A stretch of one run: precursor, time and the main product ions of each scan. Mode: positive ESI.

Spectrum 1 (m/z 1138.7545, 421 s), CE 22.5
- 563.227 1.00
- 731.418 0.86
- 675.352 0.79
- 619.292 0.57
- 729.289 0.52
- 843.533 0.30
- 785.346 0.29
- 787.470 0.26
- 219.174 0.12
- 711.276 0.09
- 841.417 0.08
- 553.441 0.06
- 229.289 0.06
- 215.918 0.05

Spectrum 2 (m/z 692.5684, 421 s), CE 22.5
- 184.073 1.00
- 185.077 0.15
- 186.078 0.12

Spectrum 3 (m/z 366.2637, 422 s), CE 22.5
- 88.112 1.00

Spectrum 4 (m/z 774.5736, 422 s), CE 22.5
- 184.073 1.00
- 730.540 0.16
- 476.659 0.02
- 232.174 0.02

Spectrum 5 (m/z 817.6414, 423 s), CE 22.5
- 184.073 1.00
- 730.542 0.17
- 364.292 0.04
- 340.296 0.03
- 491.095 0.02
- 579.210 0.02
- 611.361 0.02
- 396.060 0.02
- 174.059 0.02
- 339.291 0.02
- 293.270 0.02

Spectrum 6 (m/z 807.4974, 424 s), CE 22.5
- 184.073 1.00
- 207.998 0.18
- 185.077 0.10
- 622.487 0.04
- 86.096 0.02

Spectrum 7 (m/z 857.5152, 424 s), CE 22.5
- 184.073 1.00
- 283.019 0.42
- 185.077 0.10
- 575.501 0.07
- 597.483 0.05
- 207.998 0.03

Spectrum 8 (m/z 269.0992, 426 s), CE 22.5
- 269.099 1.00
- 116.143 0.10
- 149.024 0.02
- 69.946 0.01
- 90.973 0.01

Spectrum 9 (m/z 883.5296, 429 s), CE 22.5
- 283.019 1.00
- 184.074 0.35
- 883.521 0.16
- 601.521 0.14
- 623.500 0.05
- 605.681 0.03
- 372.973 0.03
- 703.377 0.03

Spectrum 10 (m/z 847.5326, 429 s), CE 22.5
- 587.500 1.00
- 184.074 0.39
- 313.275 0.38
- 685.141 0.13
- 312.278 0.11
- 327.292 0.11
- 179.054 0.10
- 110.067 0.09
- 69.102 0.08

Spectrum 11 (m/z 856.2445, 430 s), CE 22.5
- 184.073 1.00
- 357.069 0.21
- 358.068 0.14
- 359.066 0.13
- 356.070 0.08
- 361.026 0.07
- 301.057 0.06
- 373.101 0.05
- 363.028 0.05
- 362.025 0.05
- 432.086 0.04
- 374.099 0.04
- 375.097 0.04
- 433.084 0.04

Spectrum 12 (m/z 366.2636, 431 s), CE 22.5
- 88.112 1.00
- 91.236 0.05

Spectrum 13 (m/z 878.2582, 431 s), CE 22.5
- 601.519 1.00
- 95.085 0.03
- 339.290 0.03
- 265.253 0.02

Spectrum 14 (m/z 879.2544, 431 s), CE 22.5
- 601.519 1.00
- 602.522 0.51
- 265.251 0.04
- 95.086 0.03
- 81.070 0.03
- 66.947 0.02
- 67.054 0.02

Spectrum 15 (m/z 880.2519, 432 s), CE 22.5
- 602.522 1.00
- 603.525 0.26
- 782.468 0.25
- 601.520 0.19
- 339.290 0.03
- 66.947 0.03
- 109.101 0.02

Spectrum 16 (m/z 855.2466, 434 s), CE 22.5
- 358.069 1.00
- 357.070 0.84
- 577.510 0.83
- 356.073 0.77
- 355.071 0.30
- 768.460 0.28
- 767.461 0.27
- 359.067 0.23
- 372.104 0.22
- 374.101 0.22
- 301.059 0.19
- 363.027 0.18
- 373.097 0.18
- 764.731 0.17

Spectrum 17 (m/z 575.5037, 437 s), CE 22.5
- 575.506 1.00
- 81.070 0.27
- 299.697 0.21
- 88.003 0.20
- 291.229 0.20
- 90.951 0.19
- 142.141 0.18
- 167.879 0.17

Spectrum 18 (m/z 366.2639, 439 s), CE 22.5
- 88.112 1.00
- 91.235 0.05

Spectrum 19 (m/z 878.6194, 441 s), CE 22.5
- 601.519 1.00
- 518.494 0.13
- 264.268 0.12
- 536.503 0.12
- 339.289 0.08
- 602.525 0.04
- 506.494 0.03
- 252.268 0.02
- 95.086 0.02
- 341.306 0.02

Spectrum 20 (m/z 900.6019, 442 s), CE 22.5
- 900.603 1.00
- 100.068 0.04
- 307.054 0.01
- 224.819 0.01
- 165.038 0.01

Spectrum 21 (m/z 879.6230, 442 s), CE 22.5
- 602.523 1.00
- 264.268 0.30
- 537.507 0.26
- 519.497 0.26
- 601.519 0.23
- 265.272 0.17
- 518.493 0.14
- 536.505 0.13
- 252.268 0.06
- 507.494 0.06
- 861.613 0.06
- 506.494 0.05
- 66.947 0.04
- 282.280 0.03

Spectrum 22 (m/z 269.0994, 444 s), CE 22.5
- 269.099 1.00
- 116.143 0.03
- 149.023 0.02
- 88.068 0.01
- 211.099 0.01
- 53.070 0.01

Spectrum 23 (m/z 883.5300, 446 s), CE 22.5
- 184.073 1.00
- 283.019 0.51
- 883.533 0.13
- 623.502 0.09
- 185.077 0.04
- 674.931 0.03
- 601.515 0.02
- 342.892 0.02
- 413.058 0.02
- 80.048 0.02
- 224.846 0.02
- 257.749 0.02
- 105.080 0.02

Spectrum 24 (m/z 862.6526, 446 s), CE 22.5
- 88.112 1.00
- 602.519 0.15
- 677.550 0.06
- 339.289 0.03

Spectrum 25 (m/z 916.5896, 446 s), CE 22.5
- 639.535 1.00
- 353.304 0.20
- 791.280 0.05
- 88.030 0.03

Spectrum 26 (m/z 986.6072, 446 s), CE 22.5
- 546.525 1.00
- 564.533 0.92
- 264.269 0.70
- 534.523 0.31
- 888.636 0.15
- 236.236 0.10
- 292.878 0.08
- 280.299 0.07
- 531.928 0.07
- 88.019 0.06
- 207.019 0.06
- 179.090 0.06
- 89.933 0.06

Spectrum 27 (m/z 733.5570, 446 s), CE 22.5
- 184.073 1.00
- 185.077 0.16
- 733.555 0.06
- 186.078 0.05
- 86.096 0.02

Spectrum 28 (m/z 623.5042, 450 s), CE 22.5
- 623.506 1.00
- 339.289 0.56
- 88.112 0.39
- 95.086 0.32

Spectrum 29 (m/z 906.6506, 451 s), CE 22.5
- 629.541 1.00
- 808.488 0.41
- 628.540 0.30
- 627.535 0.18
- 564.536 0.10
- 546.525 0.08
- 264.269 0.08
- 340.292 0.06
- 236.238 0.05
- 809.480 0.03
- 69.949 0.03
- 534.526 0.03
- 339.287 0.02

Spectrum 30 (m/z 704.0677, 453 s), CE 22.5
- 184.073 1.00
- 185.077 0.03

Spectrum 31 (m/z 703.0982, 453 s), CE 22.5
- 184.073 1.00

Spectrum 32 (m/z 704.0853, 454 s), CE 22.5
- 184.073 1.00
- 185.077 0.04

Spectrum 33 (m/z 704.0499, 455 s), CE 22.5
- 184.073 1.00
- 185.077 0.02

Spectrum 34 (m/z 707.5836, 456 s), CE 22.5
- 184.073 1.00
- 185.077 0.15

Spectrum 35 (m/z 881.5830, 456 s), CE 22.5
- 604.528 1.00
- 603.526 0.62
- 602.522 0.62
- 314.277 0.37
- 313.273 0.28
- 315.280 0.14
- 601.517 0.13
- 95.085 0.05
- 341.306 0.05
- 343.311 0.04
- 93.070 0.04
- 121.101 0.04
- 342.308 0.04
- 557.987 0.03

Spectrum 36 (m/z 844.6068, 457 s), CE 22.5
- 264.269 1.00
- 184.073 0.46
- 844.615 0.40
- 520.510 0.26
- 502.497 0.18
- 196.073 0.13
- 490.500 0.07
- 252.268 0.06
- 504.513 0.06
- 534.247 0.04
- 367.321 0.04
- 282.278 0.04
- 522.761 0.04
- 407.450 0.03

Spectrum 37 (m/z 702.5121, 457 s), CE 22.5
- 184.073 1.00
- 561.488 0.37

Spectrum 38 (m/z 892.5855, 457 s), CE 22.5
- 615.534 1.00
- 601.519 0.03
- 95.086 0.03
- 511.798 0.02

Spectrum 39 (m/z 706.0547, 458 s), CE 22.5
- 184.073 1.00

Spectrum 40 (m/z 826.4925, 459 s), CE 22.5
- 728.519 1.00
- 669.446 0.56
- 146.982 0.40
- 545.454 0.35
- 86.096 0.14
- 523.475 0.11
- 184.074 0.09
- 80.947 0.03

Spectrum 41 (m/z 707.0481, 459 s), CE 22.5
- 184.073 1.00
- 185.077 0.04

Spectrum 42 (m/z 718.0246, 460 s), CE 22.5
- 184.073 1.00
- 146.982 0.02
- 196.073 0.02

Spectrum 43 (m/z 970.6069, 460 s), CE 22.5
- 264.269 1.00
- 548.541 0.71
- 872.642 0.31
- 236.238 0.24
- 530.531 0.22
- 710.591 0.06
- 282.279 0.05
- 252.267 0.05
- 826.435 0.04
- 296.887 0.03
- 697.872 0.03
- 227.098 0.03
- 78.897 0.03

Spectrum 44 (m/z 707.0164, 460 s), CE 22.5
- 184.073 1.00

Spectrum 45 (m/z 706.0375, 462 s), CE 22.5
- 184.073 1.00

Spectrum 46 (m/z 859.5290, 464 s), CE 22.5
- 184.073 1.00
- 207.998 0.21
- 283.018 0.15
- 185.077 0.08
- 674.518 0.06
- 859.533 0.05
- 652.535 0.02
- 577.520 0.02

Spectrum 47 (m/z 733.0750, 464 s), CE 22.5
- 184.073 1.00
- 185.077 0.03

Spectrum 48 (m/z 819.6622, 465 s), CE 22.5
- 184.073 1.00
- 732.556 0.17
- 339.289 0.04
- 340.294 0.03
- 365.304 0.02
- 366.308 0.02

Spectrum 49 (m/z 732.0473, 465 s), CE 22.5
- 184.073 1.00

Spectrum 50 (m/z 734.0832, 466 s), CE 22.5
- 184.073 1.00
- 185.077 0.16

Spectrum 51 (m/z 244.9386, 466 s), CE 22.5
- 198.052 1.00
- 66.971 0.98
- 159.934 0.88
- 162.112 0.79

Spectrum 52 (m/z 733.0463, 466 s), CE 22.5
- 184.073 1.00
- 185.077 0.03

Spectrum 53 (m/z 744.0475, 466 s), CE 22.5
- 184.073 1.00
- 196.073 0.15
- 146.982 0.08
- 571.469 0.05
- 695.459 0.04
- 86.096 0.04
- 732.549 0.03
- 549.490 0.02

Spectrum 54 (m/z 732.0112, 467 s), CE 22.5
- 184.073 1.00

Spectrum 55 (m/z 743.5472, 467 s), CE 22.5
- 184.073 1.00
- 146.982 0.18
- 571.468 0.14
- 695.462 0.14
- 732.552 0.10
- 86.096 0.08
- 549.491 0.04
- 602.513 0.02

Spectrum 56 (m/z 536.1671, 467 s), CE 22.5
- 299.062 1.00
- 415.037 0.32
- 503.107 0.15
- 167.055 0.15
- 281.050 0.14
- 149.045 0.14
- 359.028 0.12
- 239.095 0.08
- 344.976 0.07
- 223.064 0.06
- 73.047 0.04
- 91.058 0.02
- 221.085 0.02
- 297.083 0.02

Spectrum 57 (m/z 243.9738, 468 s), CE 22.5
- 91.236 1.00
- 226.180 0.27
- 91.230 0.25
- 61.577 0.17
- 144.422 0.12
- 78.324 0.12
- 94.290 0.12
- 65.540 0.12
- 97.241 0.12
- 168.534 0.12
- 102.383 0.11
- 71.323 0.10
- 51.000 0.10

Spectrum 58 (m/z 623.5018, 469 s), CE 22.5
- 623.502 1.00
- 95.086 0.21
- 81.070 0.14
- 134.035 0.12
- 91.054 0.11
- 239.237 0.11
- 307.813 0.10
- 82.903 0.09

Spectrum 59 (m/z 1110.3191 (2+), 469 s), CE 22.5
- 184.074 1.00
- 754.541 0.80
- 733.563 0.52
- 732.554 0.25
- 1941.388 0.20
- 1174.446 0.19
- 1207.052 0.18
- 928.264 0.17
- 532.742 0.17
- 731.628 0.15
- 328.910 0.13
- 353.705 0.12
- 180.450 0.12
- 181.396 0.11

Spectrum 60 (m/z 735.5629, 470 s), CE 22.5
- 184.073 1.00
- 185.077 0.35
- 186.078 0.26
- 735.563 0.07
- 187.081 0.03

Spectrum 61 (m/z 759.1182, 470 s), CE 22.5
- 184.073 1.00
- 185.077 0.04

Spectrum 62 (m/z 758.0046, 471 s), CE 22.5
- 184.073 1.00

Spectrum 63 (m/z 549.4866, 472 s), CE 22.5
- 549.483 1.00
- 95.086 0.17
- 81.070 0.16
- 97.101 0.15
- 83.085 0.14
- 512.478 0.13
- 398.076 0.12
- 324.931 0.11
- 536.970 0.11

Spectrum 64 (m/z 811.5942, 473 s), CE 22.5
- 184.073 1.00
- 185.077 0.32
- 186.078 0.22
- 811.593 0.07
- 627.535 0.06
- 339.291 0.03

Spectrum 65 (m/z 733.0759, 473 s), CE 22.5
- 184.073 1.00
- 185.077 0.03

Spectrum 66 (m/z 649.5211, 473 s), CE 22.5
- 649.523 1.00
- 95.086 0.18
- 588.941 0.14
- 59.904 0.13
- 285.208 0.13

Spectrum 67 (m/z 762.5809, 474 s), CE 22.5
- 577.519 1.00
- 184.073 0.33
- 185.077 0.14
- 186.078 0.14
- 265.253 0.04
- 95.086 0.04
- 239.237 0.04
- 187.081 0.03
- 109.101 0.03
- 762.582 0.03
- 81.070 0.03
- 83.086 0.03
- 352.285 0.02

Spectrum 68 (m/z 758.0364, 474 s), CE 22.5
- 184.073 1.00

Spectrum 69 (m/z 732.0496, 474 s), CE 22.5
- 184.073 1.00

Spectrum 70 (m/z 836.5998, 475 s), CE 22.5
- 651.535 1.00
- 184.073 0.41
- 185.077 0.08
- 341.305 0.06
- 95.086 0.04
- 652.542 0.04
- 91.054 0.03
- 81.070 0.03
- 131.086 0.03
- 385.274 0.03
- 109.101 0.03
- 267.267 0.03
- 67.055 0.03
- 119.085 0.03

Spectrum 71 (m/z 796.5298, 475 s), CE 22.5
- 184.073 1.00
- 737.452 0.03
- 162.956 0.02
- 86.096 0.02

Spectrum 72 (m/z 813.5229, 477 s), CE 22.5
- 628.539 1.00
- 672.505 0.71
- 164.009 0.39
- 813.519 0.30
- 627.534 0.26
- 770.481 0.23
- 184.073 0.23
- 339.290 0.21
- 650.526 0.12
- 342.309 0.12
- 120.966 0.12
- 341.306 0.11
- 671.505 0.11
- 186.078 0.07

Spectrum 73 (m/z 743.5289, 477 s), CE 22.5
- 602.515 1.00
- 184.073 0.68
- 601.511 0.56
- 600.509 0.29
- 146.982 0.17
- 340.293 0.15
- 341.295 0.14
- 571.471 0.13
- 312.262 0.13
- 695.458 0.09
- 95.085 0.09
- 313.267 0.08
- 339.290 0.07
- 684.468 0.07

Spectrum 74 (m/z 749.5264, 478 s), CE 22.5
- 577.519 1.00
- 184.073 0.22
- 81.070 0.04
- 239.237 0.04
- 83.085 0.04
- 265.252 0.04
- 95.086 0.04
- 185.077 0.03
- 109.101 0.03
- 339.289 0.03
- 71.086 0.03
- 57.070 0.03
- 123.117 0.02
- 313.275 0.02

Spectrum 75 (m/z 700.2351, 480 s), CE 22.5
- 264.269 1.00
- 520.509 0.27
- 682.562 0.16
- 355.070 0.14
- 502.498 0.13
- 282.279 0.09
- 252.269 0.07
- 371.101 0.04
- 299.062 0.04
- 359.028 0.04
- 490.498 0.04
- 504.513 0.03
- 429.088 0.03
- 223.063 0.02

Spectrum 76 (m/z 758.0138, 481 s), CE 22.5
- 184.073 1.00

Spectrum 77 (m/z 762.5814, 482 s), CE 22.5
- 577.519 1.00
- 184.073 0.50
- 185.077 0.22
- 186.078 0.20
- 187.081 0.05
- 762.582 0.04
- 95.085 0.03
- 81.070 0.03
- 83.086 0.03
- 578.522 0.02
- 237.221 0.02
- 324.253 0.02

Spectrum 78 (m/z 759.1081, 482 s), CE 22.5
- 184.073 1.00
- 185.077 0.04

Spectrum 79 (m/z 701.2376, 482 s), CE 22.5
- 264.269 1.00
- 520.509 0.22
- 265.271 0.17
- 356.071 0.15
- 355.071 0.15
- 682.564 0.12
- 502.498 0.11
- 521.513 0.08
- 282.280 0.07
- 252.268 0.07
- 299.062 0.06
- 372.103 0.06
- 683.562 0.05
- 371.103 0.05

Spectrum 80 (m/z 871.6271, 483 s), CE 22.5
- 184.073 1.00
- 758.566 0.12
- 784.588 0.03
- 554.628 0.02
- 529.475 0.02

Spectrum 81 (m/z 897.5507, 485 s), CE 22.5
- 283.019 1.00
- 184.073 0.88
- 637.514 0.31
- 784.581 0.24
- 897.539 0.23
- 354.849 0.06
- 466.253 0.06
- 300.089 0.05
- 161.885 0.05

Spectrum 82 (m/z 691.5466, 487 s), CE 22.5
- 550.491 1.00
- 184.073 0.26
- 549.489 0.09
- 185.077 0.03
- 237.221 0.02
- 83.086 0.02
- 95.086 0.02
- 239.236 0.02

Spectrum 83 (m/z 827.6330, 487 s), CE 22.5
- 599.504 1.00
- 88.112 0.33
- 313.275 0.18
- 628.535 0.15
- 642.552 0.07
- 341.306 0.06
- 203.180 0.04
- 553.099 0.04
- 560.617 0.04
- 444.700 0.03

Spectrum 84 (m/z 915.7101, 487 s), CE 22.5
- 184.074 1.00
- 784.582 0.31
- 486.881 0.09
- 97.940 0.06
- 554.298 0.06
- 487.106 0.06
- 518.715 0.06
- 260.805 0.06
- 319.176 0.05
- 216.213 0.05
- 123.119 0.05

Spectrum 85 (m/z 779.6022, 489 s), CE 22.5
- 638.523 1.00
- 184.073 0.89
- 185.077 0.11
- 637.518 0.10
- 779.603 0.10
- 70.947 0.05
- 81.070 0.04
- 95.086 0.03

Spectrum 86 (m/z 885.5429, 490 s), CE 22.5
- 184.073 1.00
- 283.019 0.56
- 885.540 0.14
- 625.517 0.13
- 603.532 0.06
- 341.306 0.04
- 354.075 0.03
- 155.944 0.03
- 101.059 0.03

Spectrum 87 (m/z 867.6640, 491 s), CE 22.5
- 102.128 1.00
- 625.520 0.77
- 339.291 0.23
- 591.534 0.06
- 359.678 0.05
- 714.122 0.05
- 440.449 0.04
- 558.332 0.04
- 222.881 0.04
- 80.106 0.04

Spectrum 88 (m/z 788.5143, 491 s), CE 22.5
- 603.535 1.00
- 647.501 0.18
- 184.077 0.15
- 164.012 0.12
- 788.514 0.07
- 745.477 0.07
- 67.058 0.06
- 185.081 0.06
- 186.082 0.05
- 120.969 0.03
- 95.088 0.03
- 625.520 0.02
- 81.072 0.02
- 267.268 0.02

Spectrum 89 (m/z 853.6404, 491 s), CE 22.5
- 625.520 1.00
- 88.112 0.39
- 339.289 0.26
- 184.073 0.03
- 97.101 0.02

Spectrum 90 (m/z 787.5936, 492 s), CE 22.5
- 184.074 1.00
- 185.077 0.31
- 186.078 0.20
- 787.595 0.06
- 603.534 0.04
- 187.081 0.02

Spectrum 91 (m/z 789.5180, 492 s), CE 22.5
- 604.538 1.00
- 648.504 0.20
- 603.535 0.18
- 164.008 0.12
- 789.519 0.08
- 746.482 0.07
- 95.086 0.04
- 184.073 0.04
- 120.966 0.03
- 81.070 0.03
- 647.498 0.02
- 109.101 0.02
- 97.101 0.02
- 626.520 0.02

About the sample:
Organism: Homo sapiens
Instrument: Thermo Q Exactive Orbitrap
Sample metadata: treatment: untreated control; method: Reversed phase; Acquity CSH C18 (100 x 2.1mm, 1.7um); strain: HepG2; time: 24 h; material: HepG2 cells
Study: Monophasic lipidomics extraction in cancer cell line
